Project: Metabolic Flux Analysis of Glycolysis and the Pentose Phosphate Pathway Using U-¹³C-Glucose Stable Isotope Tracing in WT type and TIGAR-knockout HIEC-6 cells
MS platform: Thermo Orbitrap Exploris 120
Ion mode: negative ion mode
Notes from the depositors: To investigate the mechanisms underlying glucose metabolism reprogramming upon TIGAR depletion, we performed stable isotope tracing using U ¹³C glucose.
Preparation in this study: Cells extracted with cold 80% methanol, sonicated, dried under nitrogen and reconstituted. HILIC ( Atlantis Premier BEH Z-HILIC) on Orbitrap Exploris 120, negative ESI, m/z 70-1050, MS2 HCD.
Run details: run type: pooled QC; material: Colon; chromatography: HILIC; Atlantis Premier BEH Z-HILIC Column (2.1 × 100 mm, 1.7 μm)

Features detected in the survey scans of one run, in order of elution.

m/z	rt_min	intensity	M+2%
146.966	4.56	1.4e5	-
143.991	4.56	2.4e5	-
545.821	4.56	3.3e4	-
651.868	4.56	2.8e4	-
176.895	4.57	2.8e5	-
143.021	4.57	3.1e4	-
237.953	4.57	6.4e4	-
210.158	4.57	3.7e4	-
99.926	4.59	2.5e5	-
146.966	4.59	1.7e5	-
137.892	4.59	1.1e5	-
134.897	4.59	4.2e4	-
93.009	4.59	3.1e4	-
239.836	4.59	2.7e4	-
114.934	4.59	3.9e5	-
190.859	4.60	3.0e4	-
254.810	4.60	2.8e4	-
132.900	4.61	1.6e5	-
114.949	4.61	1.5e5	-
250.985	4.61	5.1e4	-
174.901	4.61	3.1e4	-
316.117	4.61	2.7e4	-
396.875	4.61	3.7e4	-
242.080	4.62	9.1e4	-
118.918	4.62	1.3e5	-
176.895	4.63	3.3e5	-
135.895	4.63	2.6e5	-
190.986	4.63	2.1e5	-
194.900	4.63	6.9e4	-
238.836	4.64	9.1e4	-
141.924	4.64	7.4e4	-
557.969	4.64	5.4e4	-
219.942	4.64	2.9e4	-
190.986	4.64	2.2e5	-
92.034	4.64	3.2e4	-
545.821	4.65	3.3e4	-
408.886	4.65	2.9e4	-
634.888	4.66	3.0e4	-
135.895	4.66	2.5e5	-
650.871	4.66	3.1e4	-
118.918	4.67	1.0e5	-
138.890	4.67	4.1e4	-
212.928	4.67	3.6e4	-
208.825	4.67	3.4e4	-
193.087	4.67	3.5e4	-
135.895	4.68	2.5e5	-
683.101	4.68	3.5e4	-
579.960	4.68	3.1e4	-
328.984	4.68	2.9e4	-
146.966	4.68	1.5e5	-
134.897	4.68	6.5e4	-
651.869	4.68	3.4e4	-
213.908	4.68	3.2e4	-
239.836	4.68	3.0e4	-
414.956	4.69	3.0e4	-
176.895	4.70	3.3e5	-
495.934	4.70	3.1e4	-
235.980	4.70	1.4e5	-
551.898	4.70	4.5e4	-
297.244	4.70	3.1e4	-
336.813	4.71	3.2e4	-
235.965	4.72	3.6e4	-
112.015	4.72	2.9e4	-
118.918	4.72	1.8e5	-
194.909	4.72	1.6e5	-
136.893	4.72	4.4e4	-
143.991	4.73	2.0e5	-
553.894	4.73	2.7e4	-
99.926	4.73	2.4e5	-
179.056	4.73	1.6e5	-
363.837	4.73	4.2e4	-
278.981	4.73	2.8e4	-
161.914	4.74	1.3e5	-
143.991	4.74	2.0e5	-
92.025	4.74	3.1e4	-
673.919	4.75	2.9e4	-
430.926	4.75	2.8e4	-
238.948	4.75	3.0e4	-
176.895	4.76	3.4e5	-
89.024	4.76	2.1e5	-
114.934	4.76	4.0e5	-
135.895	4.76	2.7e5	-
214.924	4.76	4.6e4	-
645.847	4.76	3.8e4	-
142.051	4.76	2.8e4	-
388.889	4.77	4.2e4	-
332.795	4.77	2.7e4	-
190.986	4.78	2.1e5	-
210.931	4.78	1.7e5	-
118.927	4.78	2.3e5	-
235.979	4.78	1.7e5	-
100.946	4.78	3.5e4	-
529.905	4.79	3.1e4	-
577.937	4.79	5.7e4	-
728.847	4.79	3.2e4	-
203.030	4.79	3.0e4	-
194.900	4.80	6.9e4	-
410.827	4.80	3.5e4	-
544.823	4.80	3.4e4	-
213.908	4.81	4.3e4	-
